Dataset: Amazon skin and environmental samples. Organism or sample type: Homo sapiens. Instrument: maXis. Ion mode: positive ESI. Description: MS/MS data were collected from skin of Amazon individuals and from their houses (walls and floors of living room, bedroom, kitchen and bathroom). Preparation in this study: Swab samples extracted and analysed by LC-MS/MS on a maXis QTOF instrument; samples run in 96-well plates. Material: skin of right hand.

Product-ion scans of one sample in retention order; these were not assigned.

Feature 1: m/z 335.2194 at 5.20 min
strong (>30%): 333.201 335.216
medium (5-30%): 126.099 139.080 169.113 173.136 200.109 218.137 218.842 243.210 246.152 275.104 281.030 289.215 299.111 305.149 317.165 317.213

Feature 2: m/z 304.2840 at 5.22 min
strong (>30%): 304.282
medium (5-30%): 89.058 92.049 107.069 122.084 145.099 199.121 205.093 216.171 218.155 223.107 245.152 256.262 257.266 263.103 286.279 298.039 302.141

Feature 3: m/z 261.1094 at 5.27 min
strong (>30%): 261.107
medium (5-30%): 89.064 95.050 112.990 137.097 151.096 179.083 185.151 186.116 186.137 200.123 207.142 219.131 225.142 234.978 235.119 236.893 245.230

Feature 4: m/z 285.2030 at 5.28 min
strong (>30%): 285.204
weak (<5%): 97.061 112.052 117.089 123.116 126.102 135.123 148.122 183.084 189.111 204.114 225.149 246.103 251.121 262.137 268.226 268.255 275.091

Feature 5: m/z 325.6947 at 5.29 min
strong (>30%): 97.991 130.075 133.104 167.154 169.201 183.112 233.153 240.129 252.108 257.194 258.154 285.274 291.192 302.682 303.189 314.186 314.685 323.197

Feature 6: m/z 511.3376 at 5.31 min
strong (>30%): 511.337
medium (5-30%): 117.018 133.106 172.086 193.088 202.167 225.035 252.089 267.165 297.113 301.049 433.132 447.284 460.328 495.270 508.588 509.269 509.320

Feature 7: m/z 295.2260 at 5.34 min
strong (>30%): 81.073 123.118 133.066 137.097 149.092 151.114 151.154 153.094 161.137 175.110 179.107 189.119 211.139 222.122 277.212 279.234 295.224
medium (5-30%): 139.112

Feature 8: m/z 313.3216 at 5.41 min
strong (>30%): 268.263 313.318
medium (5-30%): 189.111 210.131 258.100 269.267 277.221 295.241 297.209 297.245
weak (<5%): 95.051 109.098 113.092 121.102 169.115 197.120 250.051 270.268

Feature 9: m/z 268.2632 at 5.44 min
strong (>30%): 169.053 209.115 227.085 245.092 268.261
medium (5-30%): 95.088 101.059 138.034 140.990 175.109 177.006 178.061 186.113 210.117 210.143 236.086 247.089 249.143

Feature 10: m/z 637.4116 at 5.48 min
strong (>30%): 637.413
medium (5-30%): 135.123 177.112 251.058 272.194 335.214 412.312 437.185 441.188 495.222 635.422
weak (<5%): 249.184 259.078 268.122 294.135 427.219 461.472 482.710

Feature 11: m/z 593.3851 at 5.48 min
strong (>30%): 593.385
medium (5-30%): 95.087 121.100 149.106 161.103 185.135 195.140 205.141 225.113 322.284 334.148 359.211 369.201 387.228 389.207 437.199 468.559 591.394

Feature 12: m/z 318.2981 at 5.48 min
strong (>30%): 109.102 123.115 144.064 265.255 273.113 280.230 285.277 316.322 318.297
medium (5-30%): 106.090 185.130 213.075 218.084 257.197 259.158 262.217 271.204 282.278

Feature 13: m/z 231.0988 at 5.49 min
strong (>30%): 172.098 231.100
medium (5-30%): 87.042 130.084 157.066 158.081 158.101 167.036 173.102 173.131 182.094 211.936 223.089

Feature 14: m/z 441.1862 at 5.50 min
strong (>30%): 133.085 231.099 439.197 441.189
medium (5-30%): 89.058 119.087 136.923 177.110 216.075 223.136 232.098 268.132 285.171 289.243 331.106 383.108 396.167 420.140

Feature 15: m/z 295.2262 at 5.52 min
strong (>30%): 81.071 93.069 95.089 97.067 109.098 117.069 121.095 131.086 135.118 137.130 149.026 175.122 249.223 259.205 261.218 277.214 279.233 295.222

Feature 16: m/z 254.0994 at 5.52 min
strong (>30%): 87.046 172.099 254.100
medium (5-30%): 86.058 101.016 119.087 125.130 127.016 135.109 156.958 159.120 172.068 186.118 195.105 212.119 221.198 236.156 237.151

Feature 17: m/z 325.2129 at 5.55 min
strong (>30%): 143.011 266.205 285.275 308.310
medium (5-30%): 98.982 125.090 127.155 136.920 145.051 165.017 175.120 214.121 241.113 268.142 269.207 289.222 304.211 323.313

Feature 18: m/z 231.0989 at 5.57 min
strong (>30%): 172.097
medium (5-30%): 87.046 157.095 161.057 163.092 173.102 176.073 186.111 188.925 189.109 223.068 231.095
weak (<5%): 122.065

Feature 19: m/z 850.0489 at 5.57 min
strong (>30%): 807.999
medium (5-30%): 131.084 133.067 161.099 175.994 195.123 217.104 235.142 275.160 452.949 618.956 648.224 675.983 676.972 749.530 807.855 809.003 850.046

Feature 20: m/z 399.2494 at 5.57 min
strong (>30%): 231.059 399.248
medium (5-30%): 86.107 109.104 125.001 175.075 187.035 210.094 213.051 265.210 279.225 282.697 313.208 339.310 361.234 365.851 397.185 397.217

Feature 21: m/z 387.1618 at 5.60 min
strong (>30%): 136.921 269.041 305.106 323.129 341.128 342.129 359.075 359.138 364.147
medium (5-30%): 156.110 177.054 224.108 243.159 262.124 325.215 331.079 343.254 344.050

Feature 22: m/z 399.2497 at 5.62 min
strong (>30%): 103.078 125.001 125.059 133.087 155.108 213.089 231.063 233.068 257.241 263.197 281.115 286.241 335.184 338.252 349.202 380.319 397.299 399.251

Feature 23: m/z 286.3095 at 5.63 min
strong (>30%): 286.310
medium (5-30%): 90.088 107.085 187.170 202.193 209.121 267.197
weak (<5%): 89.060 95.062 103.078 135.116 147.110 165.086 207.136 211.121 221.186 242.282 249.183

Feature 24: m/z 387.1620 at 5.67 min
strong (>30%): 95.085 190.950 199.151 242.210 258.081 305.102 308.180 323.122 327.221 329.122 340.320 341.128 341.209 347.188 351.260 359.075 359.151 385.343

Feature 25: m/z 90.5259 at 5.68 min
strong (>30%): 79.017 82.012 88.022
medium (5-30%): 79.082 79.903

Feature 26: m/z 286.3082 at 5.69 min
strong (>30%): 286.309
medium (5-30%): 125.092 152.083 162.975 163.155 173.014 191.093 199.073 226.071 229.145 240.271 246.143 260.052 263.068 265.168 265.236 269.137 269.220

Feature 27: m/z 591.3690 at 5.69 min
strong (>30%): 429.316 591.370
medium (5-30%): 126.066 162.070 219.095 282.137 295.190 301.222 313.722 319.232 333.218 335.224 367.091 503.270 514.771 562.039 589.319 589.398

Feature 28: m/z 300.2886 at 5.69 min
strong (>30%): 85.030 98.106 109.102 111.118 133.099 159.017 162.136 163.148 165.979 213.162 240.089 252.272 257.246 258.246 259.094 272.144 282.279 300.286

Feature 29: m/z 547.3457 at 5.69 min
strong (>30%): 177.055 547.345
medium (5-30%): 186.124 211.098 230.152 233.077 277.172 308.110 326.225 337.100 339.245 340.163 341.261 360.248 370.325 451.287 503.306 545.353

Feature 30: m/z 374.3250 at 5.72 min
strong (>30%): 110.095 118.080 132.087 145.102 165.089 195.057 254.113 255.231 256.230 308.979 313.205 317.229 331.666 332.224 344.759 348.033 351.763 374.323
